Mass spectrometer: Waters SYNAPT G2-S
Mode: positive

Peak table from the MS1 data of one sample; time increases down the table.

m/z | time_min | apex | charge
606.377 | 10.90 | 6.0e2 | -
688.212 | 10.90 | 3.2e2 | -
111.093 | 10.94 | 1.3e3 | -
1055.320 | 10.94 | 9.7e2 | -
611.196 | 10.94 | 7.0e2 | -
112.088 | 10.94 | 6.3e2 | -
1057.325 | 10.94 | 4.6e2 | -
202.182 | 10.94 | 3.4e2 | -
567.340 | 10.94 | 3.3e2 | -
584.865 | 10.98 | 3.4e2 | -
1130.347 | 11.01 | 6.5e2 | -
687.217 | 11.01 | 3.7e2 | -
364.329 | 11.01 | 3.7e2 | -
576.355 | 11.01 | 3.4e2 | -
616.846 | 11.01 | 3.2e2 | -
598.368 | 11.04 | 3.3e2 | -
523.313 | 11.10 | 4.1e2 | -
124.089 | 11.16 | 3.5e2 | -
409.292 | 11.19 | 4.7e2 | -
628.391 | 11.22 | 6.8e2 | -
562.349 | 11.22 | 4.7e2 | -
716.447 | 11.22 | 4.5e2 | -
722.517 | 11.22 | 4.5e2 | -
650.407 | 11.25 | 6.4e2 | 2
752.253 | 11.25 | 4.8e2 | -
540.841 | 11.25 | 3.9e2 | -
130.160 | 11.25 | 3.5e2 | -
553.838 | 11.29 | 3.8e2 | -
330.321 | 11.31 | 3.4e2 | -
283.180 | 11.37 | 4.6e2 | -
638.858 | 11.37 | 3.4e2 | -
1055.324 | 11.39 | 6.3e2 | -
476.312 | 11.39 | 4.1e2 | -
679.493 | 11.39 | 3.2e2 | -
766.546 | 11.43 | 3.3e2 | -
503.115 | 11.43 | 3.2e2 | -
133.088 | 11.46 | 4.6e2 | -
259.287 | 11.46 | 3.5e2 | -
196.881 | 11.49 | 8.6e2 | -
487.517 | 11.52 | 6.9e2 | -
288.257 | 11.52 | 3.9e2 | -
111.093 | 11.57 | 1.3e3 | -
138.104 | 11.57 | 3.5e2 | -
372.317 | 11.63 | 8.9e2 | -
319.288 | 11.63 | 3.9e2 | -
429.247 | 11.69 | 3.6e2 | -
562.354 | 11.71 | 5.4e2 | -
910.271 | 11.71 | 3.7e2 | -
363.313 | 11.75 | 4.0e2 | -
651.409 | 11.75 | 3.8e2 | -
629.396 | 11.75 | 3.3e2 | -
166.109 | 11.82 | 6.9e2 | -
606.880 | 11.82 | 4.7e2 | -
269.190 | 11.82 | 3.4e2 | -
479.286 | 11.82 | 3.4e2 | -
150.114 | 11.85 | 9.5e2 | -
382.260 | 11.85 | 5.4e2 | -
531.824 | 11.85 | 3.9e2 | -
752.249 | 11.88 | 6.2e2 | -
672.917 | 11.88 | 5.0e2 | -
326.383 | 11.88 | 4.7e2 | -
641.889 | 11.88 | 3.2e2 | -
716.446 | 11.99 | 6.8e2 | -
540.338 | 11.99 | 4.2e2 | -
320.299 | 12.02 | 6.3e2 | 1
678.490 | 12.02 | 5.0e2 | -
590.431 | 12.02 | 4.0e2 | -
833.259 | 12.05 | 1.4e3 | -
650.406 | 12.07 | 7.7e2 | -
178.125 | 12.11 | 3.8e2 | -
281.055 | 12.14 | 5.0e2 | -
567.337 | 12.14 | 4.0e2 | -
239.152 | 12.24 | 4.0e2 | -
531.822 | 12.24 | 3.4e2 | 2
178.126 | 12.24 | 3.3e2 | -
327.206 | 12.27 | 5.3e2 | -
1131.335 | 12.27 | 3.8e2 | -
432.287 | 12.27 | 3.4e2 | -
761.241 | 12.30 | 6.3e2 | -
409.189 | 12.30 | 4.1e2 | -
343.301 | 12.30 | 3.3e2 | -
111.093 | 12.41 | 1.0e3 | -
611.195 | 12.41 | 6.3e2 | -
835.262 | 12.41 | 4.9e2 | -
694.936 | 12.41 | 4.1e2 | -
371.232 | 12.41 | 4.0e2 | -
151.100 | 12.41 | 3.6e2 | -
98.976 | 12.41 | 3.5e2 | -
612.197 | 12.44 | 4.2e2 | -
364.324 | 12.44 | 3.9e2 | -
679.493 | 12.44 | 3.2e2 | -
655.395 | 12.53 | 4.0e2 | -
650.406 | 12.55 | 8.5e2 | -
562.348 | 12.55 | 4.1e2 | -
242.288 | 12.59 | 5.4e2 | -
546.411 | 12.63 | 6.6e2 | -
523.314 | 12.63 | 4.8e2 | -
611.364 | 12.63 | 4.8e2 | -
686.218 | 12.66 | 7.3e2 | -
584.366 | 12.66 | 7.0e2 | -
716.947 | 12.66 | 3.6e2 | -
628.893 | 12.68 | 5.9e2 | 2
597.867 | 12.68 | 4.5e2 | 2
762.231 | 12.68 | 4.5e2 | -
354.291 | 12.72 | 1.6e3 | -
619.879 | 12.72 | 4.0e2 | -
738.459 | 12.72 | 3.8e2 | 2
214.257 | 12.74 | 5.1e2 | -
509.813 | 12.74 | 3.6e2 | -
365.160 | 12.78 | 4.2e2 | -
111.093 | 12.82 | 1.1e3 | -
981.299 | 12.82 | 9.2e2 | -
151.099 | 12.82 | 3.9e2 | -
125.083 | 12.82 | 3.4e2 | -
672.415 | 12.85 | 6.9e2 | -
660.868 | 12.88 | 3.8e2 | -
641.891 | 12.88 | 3.8e2 | -
584.867 | 12.88 | 3.7e2 | -
909.273 | 12.90 | 5.6e2 | -
160.903 | 12.90 | 4.7e2 | -
682.884 | 12.90 | 3.5e2 | -
836.254 | 12.90 | 3.5e2 | -
594.830 | 12.90 | 3.3e2 | -
381.258 | 12.93 | 1.4e3 | -
1054.322 | 12.93 | 5.9e2 | -
288.259 | 12.93 | 3.8e2 | -
212.855 | 12.96 | 7.5e2 | -
634.470 | 12.96 | 5.0e2 | -
635.467 | 12.96 | 4.7e2 | -
260.188 | 12.96 | 4.5e2 | -
195.124 | 12.96 | 3.4e2 | -
651.411 | 12.96 | 3.2e2 | -
616.847 | 12.98 | 4.5e2 | -
130.161 | 12.98 | 3.7e2 | -
171.152 | 12.98 | 3.2e2 | -
606.378 | 13.03 | 7.4e2 | -
704.896 | 13.03 | 6.7e2 | -
586.318 | 13.03 | 3.7e2 | -
261.135 | 13.03 | 3.2e2 | -
362.311 | 13.06 | 1.4e3 | -
1130.337 | 13.06 | 4.5e2 | -
319.288 | 13.09 | 3.7e2 | -
118.087 | 13.12 | 2.1e3 | -
562.347 | 13.12 | 3.9e2 | -
738.468 | 13.12 | 3.6e2 | -
705.401 | 13.12 | 3.4e2 | -
810.572 | 13.15 | 4.4e2 | -
558.432 | 13.15 | 3.3e2 | -
760.478 | 13.18 | 3.8e2 | -
241.275 | 13.18 | 3.6e2 | -
320.300 | 13.21 | 1.0e3 | 1
682.880 | 13.21 | 5.3e2 | -
672.924 | 13.21 | 5.0e2 | 2
268.268 | 13.21 | 4.7e2 | -
316.290 | 13.21 | 3.5e2 | -
1131.341 | 13.21 | 3.3e2 | -
590.437 | 13.25 | 6.3e2 | -
687.216 | 13.25 | 6.1e2 | -
567.339 | 13.25 | 5.0e2 | -
722.516 | 13.25 | 4.6e2 | 1
612.200 | 13.25 | 3.3e2 | -
608.331 | 13.28 | 5.4e2 | -
360.294 | 13.28 | 3.8e2 | -
983.290 | 13.28 | 3.3e2 | -
536.174 | 13.31 | 7.2e2 | -
628.896 | 13.31 | 5.3e2 | -
694.937 | 13.31 | 4.5e2 | -
288.257 | 13.31 | 4.0e2 | -
716.948 | 13.31 | 3.9e2 | -
233.082 | 13.31 | 3.7e2 | -
240.236 | 13.33 | 7.7e2 | -
502.382 | 13.33 | 5.0e2 | -
432.288 | 13.33 | 3.2e2 | -
620.382 | 13.37 | 4.0e2 | -
217.108 | 13.37 | 3.7e2 | -
553.840 | 13.39 | 4.1e2 | -
661.373 | 13.39 | 3.7e2 | -
111.093 | 13.45 | 1.4e3 | -
375.220 | 13.45 | 1.3e3 | -
634.462 | 13.45 | 5.5e2 | -
1056.309 | 13.45 | 5.1e2 | -
151.098 | 13.45 | 4.5e2 | -
672.419 | 13.48 | 8.9e2 | -
597.863 | 13.48 | 4.2e2 | -
572.817 | 13.48 | 3.7e2 | -
365.329 | 13.48 | 3.2e2 | -
638.859 | 13.51 | 4.7e2 | 2
584.867 | 13.51 | 3.7e2 | -
628.393 | 13.53 | 8.1e2 | -
300.294 | 13.53 | 7.1e2 | -
660.869 | 13.53 | 6.5e2 | -
277.110 | 13.53 | 6.0e2 | -
359.245 | 13.53 | 4.8e2 | -
722.521 | 13.53 | 3.5e2 | 1
678.489 | 13.56 | 6.5e2 | -
429.246 | 13.56 | 4.1e2 | -
360.298 | 13.56 | 3.9e2 | -
183.115 | 13.58 | 4.5e2 | -
562.853 | 13.58 | 3.8e2 | -
218.142 | 13.58 | 3.7e2 | -
